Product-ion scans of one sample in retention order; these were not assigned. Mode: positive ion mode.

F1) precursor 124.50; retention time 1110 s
[118.0867,999]
[58.0659,728]
[59.0732,247]
[65.0398,229]
[59.0505,221]
[119.0873,127]
[121.0300,127]
[72.0812,126]
[93.0562,120]
[73.0658,117]

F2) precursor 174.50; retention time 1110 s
[158.1544,999]
[149.0240,419]
[135.0453,373]
[107.0511,295]
[135.1049,235]
[133.0649,214]
[162.1148,189]
[93.0687,186]
[105.0716,176]
[159.1568,167]

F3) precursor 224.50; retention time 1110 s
[205.1582,999]
[149.0232,694]
[220.1844,246]
[165.0559,234]
[206.1614,205]
[207.1677,185]
[159.0674,183]
[119.0852,162]
[217.1078,155]
[177.0569,154]

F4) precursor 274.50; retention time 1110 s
[149.0235,999]
[150.0272,149]
[256.2978,108]
[270.3156,105]
[205.0841,80]
[57.0701,45]
[121.0289,32]
[270.2809,32]
[241.2115,31]
[253.2137,31]

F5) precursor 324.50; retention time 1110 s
[304.2969,999]
[147.0795,745]
[291.2491,513]
[317.2117,329]
[112.8939,287]
[317.1072,269]
[133.0883,226]
[163.0768,217]
[318.2133,207]
[305.2987,203]

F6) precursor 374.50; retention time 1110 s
[335.2806,999]
[163.0747,833]
[149.0229,704]
[85.0281,698]
[341.2727,649]
[147.0756,340]
[355.0737,339]
[355.2251,309]
[336.2893,272]
[357.2688,270]

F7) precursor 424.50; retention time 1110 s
[400.3436,999]
[401.3476,442]
[279.2347,222]
[85.0293,161]
[407.2892,137]
[417.2613,115]
[408.2902,107]
[402.3553,81]
[341.2693,68]
[411.3008,62]

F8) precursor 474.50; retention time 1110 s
[445.1177,999]
[467.2738,939]
[341.0205,912]
[279.2322,765]
[465.3306,695]
[464.3140,684]
[461.2780,648]
[184.0762,579]
[429.0885,578]
[451.3623,438]

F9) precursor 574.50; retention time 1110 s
[559.3779,999]
[512.4136,737]
[553.3114,632]
[572.3592,473]
[555.3243,447]
[561.3143,420]
[565.3334,406]
[560.2998,406]
[560.3794,403]
[556.4341,329]

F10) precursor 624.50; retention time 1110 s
[620.4373,999]
[616.1754,442]
[621.4365,411]
[610.1815,317]
[622.4382,253]
[603.4062,250]
[355.0696,228]
[611.1805,219]
[556.4410,175]
[617.1741,172]

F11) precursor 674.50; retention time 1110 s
[664.4644,999]
[665.4686,547]
[600.4651,278]
[647.4394,193]
[616.1792,160]
[666.4631,128]
[577.3773,115]
[651.2531,83]
[601.4743,83]
[546.3383,77]

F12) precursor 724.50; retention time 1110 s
[708.4899,999]
[703.5727,750]
[184.0719,583]
[709.4776,424]
[704.5760,414]
[644.4918,333]
[621.3885,151]
[705.5820,128]
[710.4876,112]
[701.5643,101]

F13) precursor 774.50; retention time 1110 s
[752.5035,999]
[688.5126,508]
[753.5110,420]
[758.2182,319]
[754.4796,298]
[755.5248,241]
[767.3593,190]
[759.2320,184]
[761.4207,183]
[689.5278,180]

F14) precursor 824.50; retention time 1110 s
[817.4547,999]
[732.5438,930]
[818.4661,569]
[815.4413,536]
[811.5043,488]
[546.3339,480]
[819.4946,475]
[565.4983,446]
[809.5406,440]
[812.5113,380]

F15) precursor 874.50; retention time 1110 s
[862.4282,999]
[861.4725,712]
[546.3369,671]
[548.3154,501]
[863.5045,465]
[862.6269,449]
[872.4009,415]
[691.5281,385]
[870.5965,359]
[856.5999,358]

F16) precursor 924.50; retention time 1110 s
[546.3292,999]
[905.4931,819]
[908.2555,582]
[548.3156,531]
[921.4949,507]
[750.3240,472]
[922.0259,426]
[912.5269,423]
[906.0037,421]
[694.3673,420]

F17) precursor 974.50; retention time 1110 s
[546.3330,999]
[548.3069,539]
[959.4836,509]
[616.1660,473]
[470.5665,403]
[967.3948,372]
[918.2020,362]
[900.2045,360]
[961.4940,356]
[902.1933,345]

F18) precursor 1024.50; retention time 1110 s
[546.3271,999]
[1001.4633,945]
[548.3077,740]
[547.3264,493]
[1008.6917,465]
[1015.4942,464]
[1000.4511,444]
[1004.3300,425]
[1020.5403,409]
[1012.4557,389]

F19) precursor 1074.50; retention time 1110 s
[1056.6044,999]
[546.3321,886]
[1057.5457,778]
[1051.5854,777]
[548.3069,665]
[1071.5914,533]
[547.3305,502]
[1067.0853,502]
[1064.6023,501]
[1068.6160,447]

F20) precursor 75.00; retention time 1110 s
[59.0490,999]
[69.0446,292]
[61.0315,217]
[53.0012,104]
[53.0371,82]
[70.0639,79]
[60.0523,64]
[55.0544,60]
[72.0792,49]
[51.0212,38]

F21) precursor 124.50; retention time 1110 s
[118.0884,999]
[58.0662,641]
[59.0509,229]
[59.0727,219]
[73.0663,160]
[72.0829,159]
[65.0416,148]
[121.0320,116]
[122.0962,110]
[119.0917,103]

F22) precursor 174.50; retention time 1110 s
[158.1557,999]
[149.0252,536]
[135.0452,276]
[135.1061,215]
[162.1155,211]
[107.0493,211]
[163.0406,193]
[158.0967,187]
[91.0560,176]
[145.0777,163]

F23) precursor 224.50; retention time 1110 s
[205.1595,999]
[149.0239,772]
[206.1616,238]
[219.1768,236]
[203.1460,209]
[220.1828,208]
[207.1693,206]
[222.1154,204]
[177.0533,203]
[217.1587,197]

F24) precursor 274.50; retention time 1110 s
[149.0222,999]
[270.3134,143]
[256.2969,120]
[150.0258,113]
[205.0853,81]
[57.0693,50]
[201.0455,40]
[255.1744,35]

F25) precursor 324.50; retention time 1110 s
[304.2986,999]
[147.0791,748]
[291.2470,469]
[151.0980,285]
[313.2363,271]
[317.2088,268]
[163.0746,251]
[295.2295,247]
[305.3019,241]
[112.8938,222]

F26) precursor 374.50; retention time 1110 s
[163.0767,999]
[85.0270,725]
[335.2779,685]
[149.0232,595]
[341.2699,478]
[365.2866,262]
[195.1209,221]
[365.1416,201]
[133.0879,200]
[371.1091,195]

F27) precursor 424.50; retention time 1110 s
[400.3436,999]
[401.3459,497]
[279.2317,184]
[85.0294,167]
[407.2810,161]
[408.2863,109]
[417.2644,89]
[402.3510,88]
[410.3015,72]
[341.2737,71]

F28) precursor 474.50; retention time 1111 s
[341.0188,999]
[467.2789,928]
[445.1229,869]
[464.3201,822]
[429.0900,786]
[184.0748,704]
[279.2352,622]
[450.3604,574]
[465.3103,522]
[461.2788,483]

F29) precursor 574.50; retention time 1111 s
[553.3162,999]
[559.3796,871]
[561.3150,729]
[572.3606,577]
[555.3315,482]
[571.3376,470]
[512.4110,451]
[560.3170,433]
[550.6251,409]
[565.3500,366]

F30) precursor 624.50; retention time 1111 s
[620.4380,999]
[621.4399,480]
[616.1812,420]
[610.1849,370]
[603.4053,334]
[355.0708,262]
[556.4410,255]
[611.1791,227]
[617.1761,177]
[605.4001,164]

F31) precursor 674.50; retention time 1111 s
[664.4633,999]
[665.4631,387]
[600.4680,218]
[616.1793,195]
[647.4345,173]
[666.4668,154]
[665.3948,133]
[546.3378,102]
[577.3774,99]
[621.3983,95]

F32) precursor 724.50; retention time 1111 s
[708.4865,999]
[703.5726,885]
[184.0731,813]
[709.4900,498]
[704.5768,440]
[644.4872,374]
[705.5775,252]
[701.5489,220]
[621.3959,159]
[710.4913,159]

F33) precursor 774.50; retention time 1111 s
[752.5076,999]
[759.2202,791]
[758.2145,725]
[753.5262,563]
[688.5141,519]
[689.5126,396]
[760.2196,294]
[768.4747,233]
[761.2189,233]
[754.4962,218]

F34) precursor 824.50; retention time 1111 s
[817.4712,999]
[811.5084,645]
[732.5507,461]
[818.6011,429]
[546.3281,409]
[733.5445,354]
[813.5281,337]
[734.5302,299]
[564.5001,292]
[812.5114,283]

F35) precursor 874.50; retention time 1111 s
[776.5679,999]
[546.3298,988]
[861.4758,968]
[871.3826,949]
[579.5307,705]
[648.4415,701]
[852.7893,669]
[604.4588,628]
[548.3010,623]
[866.5240,621]

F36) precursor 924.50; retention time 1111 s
[546.3311,999]
[922.0045,937]
[548.3224,778]
[919.5228,713]
[906.2506,712]
[917.4128,691]
[908.4978,642]
[912.6616,620]
[916.8510,619]
[913.4233,616]

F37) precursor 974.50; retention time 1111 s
[546.3367,999]
[548.3181,546]
[690.3649,538]
[962.1528,526]
[952.5425,475]
[958.1620,421]
[959.4361,387]
[953.5591,385]
[959.5336,385]
[962.9352,371]

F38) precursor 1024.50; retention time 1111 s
[1001.4778,999]
[1000.4581,867]
[546.3226,748]
[1003.4592,561]
[1007.4745,512]
[960.1639,503]
[548.3170,476]
[1008.6772,466]
[1018.7220,453]
[1007.6790,387]

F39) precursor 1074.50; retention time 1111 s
[1050.6560,999]
[546.3246,841]
[548.3066,702]
[547.3316,533]
[1071.3663,504]
[1072.5942,429]
[1055.4984,426]
[1066.6168,380]
[1062.9487,380]
[1056.5952,379]

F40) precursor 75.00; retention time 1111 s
[59.0488,999]
[69.0437,231]
[53.0022,155]
[70.0637,61]
[60.0474,60]
[55.0525,54]
[60.0789,53]
[53.0375,43]
[61.0391,43]
[58.0646,40]

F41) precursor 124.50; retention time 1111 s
[118.0879,999]
[58.0654,514]
[59.0497,296]
[59.0731,221]
[73.0651,180]
[121.0316,152]
[65.0405,137]
[107.0749,132]
[91.0551,127]
[122.1004,120]

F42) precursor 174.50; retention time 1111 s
[158.1523,999]
[149.0225,428]
[135.0418,375]
[107.0479,248]
[135.1000,233]
[91.0508,200]
[93.0649,200]
[105.0667,196]
[158.0939,191]
[170.1032,164]

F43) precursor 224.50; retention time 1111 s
[149.0215,999]
[205.1564,985]
[220.1819,415]
[165.0554,254]
[159.0634,251]
[207.1541,237]
[221.1791,229]
[91.0520,221]
[222.1127,220]
[217.1055,216]

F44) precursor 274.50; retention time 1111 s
[149.0232,999]
[270.3132,102]
[150.0255,99]
[256.2983,77]
[205.0845,63]
[201.0477,38]
[121.0286,36]
[57.0695,34]

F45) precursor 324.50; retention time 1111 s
[304.3024,999]
[147.0813,614]
[163.0771,334]
[291.2495,305]
[317.2140,301]
[112.8972,263]
[317.1185,200]
[91.0551,181]
[305.3087,179]
[309.2488,176]

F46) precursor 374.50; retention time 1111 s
[163.0765,999]
[85.0295,733]
[149.0237,600]
[335.2798,572]
[341.2682,375]
[365.1386,279]
[355.0679,231]
[147.0760,222]
[133.0857,200]
[371.1094,197]

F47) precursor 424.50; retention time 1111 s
[400.3428,999]
[401.3451,470]
[85.0285,245]
[279.2317,172]
[402.3528,89]
[417.2731,88]
[410.3011,84]
[407.2802,84]
[408.2852,81]
[401.1947,79]

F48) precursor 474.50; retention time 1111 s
[341.0173,999]
[445.1166,946]
[279.2294,907]
[467.2759,858]
[249.1853,682]
[184.0719,680]
[464.3087,654]
[429.0875,584]
[437.3232,464]
[451.3623,441]

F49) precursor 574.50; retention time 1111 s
[553.3159,999]
[559.3818,605]
[555.3213,485]
[560.3087,441]
[572.3612,340]
[512.4182,334]
[554.3176,332]
[550.6323,283]
[565.3314,271]
[561.3115,266]

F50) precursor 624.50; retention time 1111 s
[620.4331,999]
[616.1755,441]
[621.4385,425]
[610.1822,411]
[603.4044,293]
[355.0673,283]
[611.1863,275]
[617.1785,193]
[612.1853,188]
[622.4440,179]

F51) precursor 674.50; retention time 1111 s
[664.4604,999]
[665.4633,603]
[600.4635,310]
[616.1759,213]
[647.4371,144]
[184.0736,124]
[666.4678,120]
[546.3353,101]
[617.1700,99]
[651.2660,91]

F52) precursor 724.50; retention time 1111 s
[703.5754,999]
[708.4880,845]
[184.0724,732]
[704.5793,455]
[709.4927,295]
[644.4911,268]
[709.4474,206]
[705.5820,179]
[701.5580,130]
[691.4606,128]

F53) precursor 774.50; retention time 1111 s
[752.5133,999]
[753.5013,706]
[688.5172,521]
[689.5250,380]
[758.5772,324]
[760.2247,306]
[768.4895,300]
[762.2443,263]
[766.4494,241]
[759.2173,235]

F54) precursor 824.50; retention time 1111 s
[817.4581,999]
[732.5430,737]
[546.3334,569]
[812.5143,484]
[811.5100,403]
[821.5173,369]
[809.5422,368]
[806.5596,356]
[548.3117,352]
[803.4402,345]

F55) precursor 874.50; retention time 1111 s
[776.5930,999]
[546.3286,977]
[852.4498,809]
[866.5040,793]
[548.3124,771]
[871.3898,763]
[870.4135,732]
[862.5059,642]
[862.6210,642]
[616.1906,639]

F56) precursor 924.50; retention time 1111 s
[922.0044,999]
[546.3326,986]
[810.2786,598]
[902.5728,556]
[828.2717,532]
[548.3114,491]
[908.6306,473]
[870.2610,428]
[913.5698,419]
[694.3822,416]

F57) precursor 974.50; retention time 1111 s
[546.3281,999]
[548.3226,868]
[616.1776,760]
[844.2262,601]
[962.1713,509]
[688.3848,504]
[960.1279,441]
[955.4819,437]
[676.4070,370]
[846.1931,370]

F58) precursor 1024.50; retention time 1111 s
[548.3094,999]
[546.3361,985]
[1001.4901,952]
[1000.4540,667]
[1002.0956,606]
[1006.4694,492]
[1003.6290,454]
[1009.5536,419]
[1002.4863,418]
[1007.6595,401]

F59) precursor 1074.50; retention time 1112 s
[546.3316,999]
[1071.6174,847]
[1067.6798,745]
[1072.5715,496]
[942.1736,421]
[1056.5582,396]
[1065.9634,396]
[1055.7770,394]
[1059.5911,298]
[548.3124,286]

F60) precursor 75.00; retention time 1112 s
[59.0479,999]
[69.0426,311]
[53.0011,219]
[61.0309,90]
[60.0508,76]
[60.0796,75]
[70.0633,73]
[53.0363,71]
[55.0518,50]
[72.0802,41]

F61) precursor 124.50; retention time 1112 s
[118.0874,999]
[58.0656,609]
[65.0386,226]
[59.0514,213]
[73.0666,162]
[119.0896,138]
[59.0731,136]
[121.0315,126]
[122.0980,120]
[72.0803,119]

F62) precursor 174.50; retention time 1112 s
[158.1523,999]
[149.0225,469]
[135.0441,315]
[162.1123,200]
[135.1055,173]
[159.1579,158]
[102.0900,150]
[172.1100,132]
[163.1200,115]
[117.0602,112]

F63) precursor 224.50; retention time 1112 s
[205.1604,999]
[149.0229,706]
[159.0641,331]
[220.1840,302]
[91.0537,262]
[217.1107,215]
[206.1629,199]
[145.1014,198]
[93.0683,185]
[222.1118,181]

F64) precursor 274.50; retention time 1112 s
[149.0242,999]
[150.0262,122]
[256.3012,102]
[205.0894,75]
[270.3153,74]
[201.0459,45]
[121.0282,45]
[271.3215,39]
[57.0704,35]

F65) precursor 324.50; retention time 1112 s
[304.3026,999]
[147.0791,723]
[163.0747,348]
[112.8945,278]
[305.3037,231]
[313.2385,211]
[303.2360,201]
[311.2785,178]
[291.2462,177]
[317.2111,176]

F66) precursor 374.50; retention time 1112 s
[163.0750,999]
[85.0276,607]
[149.0233,543]
[335.2829,444]
[341.2661,396]
[365.1415,370]
[355.0712,285]
[371.1097,185]
[130.0482,184]
[129.0588,174]

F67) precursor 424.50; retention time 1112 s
[400.3427,999]
[401.3445,479]
[85.0287,177]
[279.2321,137]
[411.2992,127]
[410.2993,123]
[408.2827,104]
[402.3481,86]
[409.2886,76]
[413.2512,75]

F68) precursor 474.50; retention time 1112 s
[464.3068,999]
[341.0163,988]
[445.1138,929]
[465.3295,849]
[467.2728,801]
[184.0716,741]
[451.2951,722]
[429.0893,633]
[463.3342,605]
[147.0683,552]

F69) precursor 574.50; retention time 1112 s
[553.3162,999]
[559.3833,553]
[560.3827,298]
[571.3418,284]
[554.3211,248]
[512.4165,232]
[550.6278,230]
[563.3284,222]
[560.3091,211]
[562.3213,205]

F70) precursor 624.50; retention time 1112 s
[620.4357,999]
[621.4287,625]
[616.1732,560]
[610.1824,430]
[355.0672,315]
[617.1811,282]
[603.4107,246]
[611.1782,235]
[612.1766,230]
[622.4347,173]

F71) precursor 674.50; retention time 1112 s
[664.4659,999]
[665.4557,387]
[616.1706,214]
[600.4653,204]
[666.4636,161]
[665.3956,147]
[617.1821,123]
[429.0879,116]
[647.4318,108]
[546.3271,91]

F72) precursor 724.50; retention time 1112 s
[703.5688,999]
[708.4845,806]
[184.0715,765]
[704.5771,453]
[709.4879,328]
[644.4866,301]
[705.5710,169]
[710.4670,167]
[645.4886,133]
[720.4703,128]

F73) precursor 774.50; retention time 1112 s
[752.5115,999]
[688.5262,560]
[758.2109,409]
[759.2170,382]
[760.2355,370]
[754.5279,310]
[689.5154,301]
[753.5184,270]
[759.5954,231]
[546.3367,201]

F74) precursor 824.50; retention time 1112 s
[811.5162,999]
[817.4586,857]
[813.5006,725]
[546.3298,580]
[821.4908,526]
[818.5058,510]
[804.5596,489]
[548.3150,476]
[822.5665,471]
[732.5376,447]

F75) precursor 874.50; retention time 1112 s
[862.6124,999]
[853.6293,914]
[546.3313,622]
[862.4942,587]
[871.3895,568]
[861.4911,547]
[820.4739,416]
[858.9925,390]
[869.5044,390]
[854.5282,386]

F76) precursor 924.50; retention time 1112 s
[546.3298,999]
[921.9930,788]
[912.4491,739]
[916.4141,590]
[690.3829,569]
[907.5245,561]
[921.4809,547]
[901.4096,520]
[904.4858,519]
[902.0451,517]

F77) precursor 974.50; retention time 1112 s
[546.3287,999]
[962.6113,704]
[548.3145,672]
[958.1973,666]
[962.2119,539]
[963.6249,507]
[959.1660,489]
[964.3620,453]
[900.1976,452]
[956.1627,415]

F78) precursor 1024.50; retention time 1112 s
[1001.4330,999]
[546.3326,524]
[1003.4678,338]
[548.3252,319]
[1007.6641,308]
[1001.6277,307]
[1000.4617,293]
[547.3334,250]
[1019.6077,247]
[1016.6948,247]

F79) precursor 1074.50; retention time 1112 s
[546.3323,999]
[1055.7087,525]
[1053.5690,525]
[548.2974,523]
[1066.5859,499]
[1071.5968,499]
[1053.4728,496]
[1068.6162,330]
[1065.2856,264]
[1044.4714,261]

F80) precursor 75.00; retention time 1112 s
[59.0488,999]
[69.0426,273]
[53.0010,171]
[57.0336,129]
[61.0287,127]
[60.0510,105]
[70.0635,75]
[60.0801,73]
[65.0382,48]
[72.0786,46]

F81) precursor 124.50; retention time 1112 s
[118.0845,999]
[58.0642,568]
[59.0478,220]
[59.0709,210]
[72.0798,157]
[119.0860,149]
[73.0635,110]
[65.0363,108]
[93.0524,98]
[121.0283,97]

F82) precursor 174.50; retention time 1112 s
[158.1554,999]
[149.0239,534]
[135.0452,446]
[135.1100,259]
[102.0910,239]
[133.0648,230]
[73.0638,218]
[162.1165,194]
[163.0392,190]
[170.0977,186]

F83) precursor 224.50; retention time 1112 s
[205.1600,999]
[149.0246,805]
[159.0671,334]
[206.1627,313]
[219.1731,249]
[217.1121,231]
[177.0564,214]
[145.1021,213]
[220.1814,209]
[121.0654,204]

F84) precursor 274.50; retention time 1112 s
[149.0237,999]
[256.3023,122]
[270.3160,122]
[150.0273,107]
[205.0872,64]
[221.1211,44]
[201.0464,41]
[57.0701,37]

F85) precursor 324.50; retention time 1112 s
[304.2987,999]
[147.0789,897]
[163.0742,639]
[291.2543,376]
[317.1145,302]
[212.2391,301]
[112.8954,280]
[317.2088,242]
[305.3023,227]
[307.2374,208]

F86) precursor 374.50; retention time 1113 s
[163.0730,999]
[335.2788,377]
[149.0217,374]
[365.1341,350]
[85.0267,312]
[341.2666,306]
[355.0645,246]
[367.2261,215]
[147.0762,187]
[337.3047,155]

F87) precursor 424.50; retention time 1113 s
[400.3398,999]
[401.3435,456]
[85.0271,205]
[279.2312,122]
[410.2982,119]
[407.2690,99]
[341.2711,93]
[411.3035,81]
[402.3501,69]
[417.2653,68]

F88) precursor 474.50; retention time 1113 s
[341.0167,999]
[464.3136,984]
[429.0845,982]
[445.1216,933]
[461.3012,763]
[279.2298,739]
[184.0735,722]
[465.3531,714]
[467.2778,686]
[451.3556,509]

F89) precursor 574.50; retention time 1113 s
[553.3165,999]
[559.3871,510]
[554.3152,335]
[550.6205,274]
[555.3253,271]
[560.3122,254]
[565.3517,216]
[561.3142,216]
[512.4120,192]
[563.3276,191]

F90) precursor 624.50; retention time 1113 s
[620.4313,999]
[621.4368,601]
[616.1734,580]
[610.1777,463]
[355.0686,359]
[617.1768,301]
[603.4067,260]
[611.1830,255]
[556.4373,251]
[612.1790,216]

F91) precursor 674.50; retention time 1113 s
[664.4592,999]
[665.4554,620]
[600.4702,304]
[616.1758,214]
[666.4710,151]
[546.3273,129]
[647.4384,124]
[621.4037,89]
[652.4205,83]
[577.3638,82]

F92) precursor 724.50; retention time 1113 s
[703.5763,999]
[184.0727,743]
[708.4881,638]
[704.5811,507]
[709.4898,325]
[644.4952,221]
[621.3928,167]
[701.5558,161]
[705.5807,124]
[546.3300,118]

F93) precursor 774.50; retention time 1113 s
[752.5278,999]
[688.5164,737]
[758.2256,602]
[753.5270,470]
[767.5436,442]
[759.2190,421]
[759.5315,350]
[753.4075,350]
[767.3426,343]
[768.4789,333]

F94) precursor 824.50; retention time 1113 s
[817.4750,999]
[546.3313,678]
[732.5533,542]
[812.5125,474]
[818.4791,461]
[824.5035,451]
[803.5529,397]
[811.5133,327]
[806.5934,325]
[564.4991,293]

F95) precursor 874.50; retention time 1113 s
[546.3357,999]
[797.4849,610]
[862.6160,579]
[662.4427,506]
[872.5330,487]
[868.4428,484]
[853.5676,482]
[864.8011,467]
[861.4968,447]
[854.5751,407]

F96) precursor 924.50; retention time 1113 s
[922.0103,999]
[546.3324,920]
[918.5521,620]
[921.4770,567]
[694.3666,525]
[906.5089,522]
[908.2523,503]
[696.3558,473]
[548.3133,437]
[909.4952,424]

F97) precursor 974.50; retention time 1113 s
[962.1979,999]
[546.3419,940]
[958.1837,693]
[918.2025,676]
[962.5894,675]
[965.5973,593]
[961.5499,570]
[696.3484,518]
[962.4783,491]
[548.3188,478]

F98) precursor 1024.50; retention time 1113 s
[1001.4557,999]
[546.3327,865]
[1007.6573,622]
[548.3146,586]
[1011.7264,564]
[1000.4617,564]
[1006.6024,492]
[1014.4803,491]
[1005.9939,450]
[1014.0328,339]

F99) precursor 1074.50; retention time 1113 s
[546.3297,999]
[1071.6250,769]
[1072.6057,543]
[1067.6329,540]
[547.3262,480]
[1052.6676,457]
[1051.6992,457]
[858.2156,413]
[1053.4833,412]
[1069.4811,410]

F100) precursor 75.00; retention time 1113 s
[59.0485,999]
[69.0434,359]
[53.0014,162]
[61.0300,106]
[60.0457,89]
[55.0538,65]
[72.0817,59]
[60.0796,58]
[70.0633,48]
[73.0628,45]

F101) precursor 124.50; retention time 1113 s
[118.0850,999]
[58.0637,516]
[59.0477,276]
[59.0716,245]
[73.0641,231]
[72.0795,228]
[65.0371,212]
[119.0850,159]
[122.0932,132]
[91.0512,129]

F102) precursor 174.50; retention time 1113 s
[158.1534,999]
[149.0208,414]
[135.0436,390]
[93.0662,261]
[135.1027,251]
[73.0642,228]
[133.0641,185]
[105.0326,178]
[102.0887,171]
[57.0691,170]

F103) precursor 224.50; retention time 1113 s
[149.0237,999]
[205.1580,903]
[217.1060,306]
[220.1841,279]
[159.0665,263]
[206.1647,260]
[129.0696,252]
[93.0686,227]
[177.0551,227]
[119.0856,205]

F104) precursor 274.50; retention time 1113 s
[149.0234,999]
[150.0270,140]
[256.2998,95]
[205.0849,71]
[270.3134,67]
[57.0701,43]
[121.0287,41]
[201.0437,30]
[270.2765,30]

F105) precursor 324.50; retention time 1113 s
[304.3013,999]
[163.0761,814]
[147.0809,682]
[317.1204,426]
[317.2097,348]
[291.2521,323]
[305.3004,314]
[313.2405,278]
[277.2197,244]
[311.2592,236]

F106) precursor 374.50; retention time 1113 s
[163.0735,999]
[85.0273,396]
[149.0205,374]
[365.1365,270]
[341.2676,258]
[335.2801,185]
[355.0666,173]
[352.3158,150]
[164.0770,146]
[354.3366,124]

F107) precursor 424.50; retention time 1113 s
[400.3416,999]
[401.3453,457]
[85.0270,170]
[410.3041,146]
[408.2831,87]
[279.2319,82]
[411.3016,73]
[341.2707,68]
[407.2820,65]
[402.3486,62]

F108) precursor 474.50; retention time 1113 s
[445.1209,999]
[464.3165,983]
[341.0191,826]
[184.0731,625]
[429.0898,593]
[450.3632,556]
[467.2813,534]
[471.3331,457]
[279.2336,453]
[147.0677,445]

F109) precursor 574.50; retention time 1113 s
[553.3129,999]
[559.3796,401]
[554.3136,311]
[563.3305,287]
[555.3212,282]
[561.3324,261]
[550.6339,245]
[571.3402,242]
[565.3221,212]
[512.4136,207]

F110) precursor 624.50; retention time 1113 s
[620.4314,999]
[610.1833,732]
[621.4360,623]
[616.1732,572]
[355.0684,395]
[611.1835,311]
[612.1705,286]
[603.4156,240]
[617.1768,197]
[556.4360,194]

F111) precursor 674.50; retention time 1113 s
[664.4597,999]
[665.4628,623]
[616.1791,306]
[600.4604,299]
[601.4650,157]
[647.4351,152]
[666.4587,139]
[654.1400,120]
[648.4519,120]
[429.0891,117]

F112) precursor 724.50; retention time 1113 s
[703.5731,999]
[184.0729,853]
[708.4859,585]
[709.4809,430]
[704.5801,380]
[644.4961,266]
[705.5870,142]
[701.5600,118]
[691.4550,117]
[706.5622,112]

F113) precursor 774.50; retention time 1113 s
[752.5113,999]
[758.2219,750]
[688.5135,650]
[759.2292,585]
[753.4946,467]
[689.5160,352]
[767.3472,332]
[774.4954,303]
[756.4709,300]
[546.3392,298]

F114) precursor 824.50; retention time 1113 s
[817.4780,999]
[811.4783,964]
[546.3312,837]
[733.5573,800]
[732.5384,749]
[819.4291,741]
[812.5138,687]
[526.5447,637]
[806.6226,633]
[548.3052,628]

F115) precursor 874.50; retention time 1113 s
[546.3323,999]
[579.5361,859]
[862.6216,847]
[862.4999,819]
[577.5102,713]
[858.5246,699]
[872.5564,699]
[871.5305,698]
[547.3309,673]
[863.6182,642]

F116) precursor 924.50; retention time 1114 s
[922.0097,999]
[546.3342,943]
[905.4962,723]
[692.3809,707]
[678.3931,556]
[548.3102,536]
[918.6443,487]
[660.4351,446]
[911.3362,443]
[547.3287,440]

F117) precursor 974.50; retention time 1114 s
[546.3311,999]
[960.1451,697]
[826.2635,657]
[962.6386,606]
[972.5836,501]
[964.3318,463]
[960.4680,445]
[636.4376,436]
[951.5352,408]
[957.4501,374]

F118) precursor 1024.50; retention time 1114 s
[546.3357,999]
[1006.6493,725]
[1020.5467,586]
[548.3088,571]
[544.3093,533]
[1001.4431,481]
[1006.5513,458]
[1015.6714,438]
[1010.0292,434]
[547.3286,428]

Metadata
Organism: Homo sapiens
Instrument: TripleTOF 5600+
Study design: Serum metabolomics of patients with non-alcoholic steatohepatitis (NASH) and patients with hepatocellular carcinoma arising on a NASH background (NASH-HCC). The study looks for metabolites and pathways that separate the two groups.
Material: serum
Clinical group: NASH with hepatocellular carcinoma
Method: SWATH positive mode
Study: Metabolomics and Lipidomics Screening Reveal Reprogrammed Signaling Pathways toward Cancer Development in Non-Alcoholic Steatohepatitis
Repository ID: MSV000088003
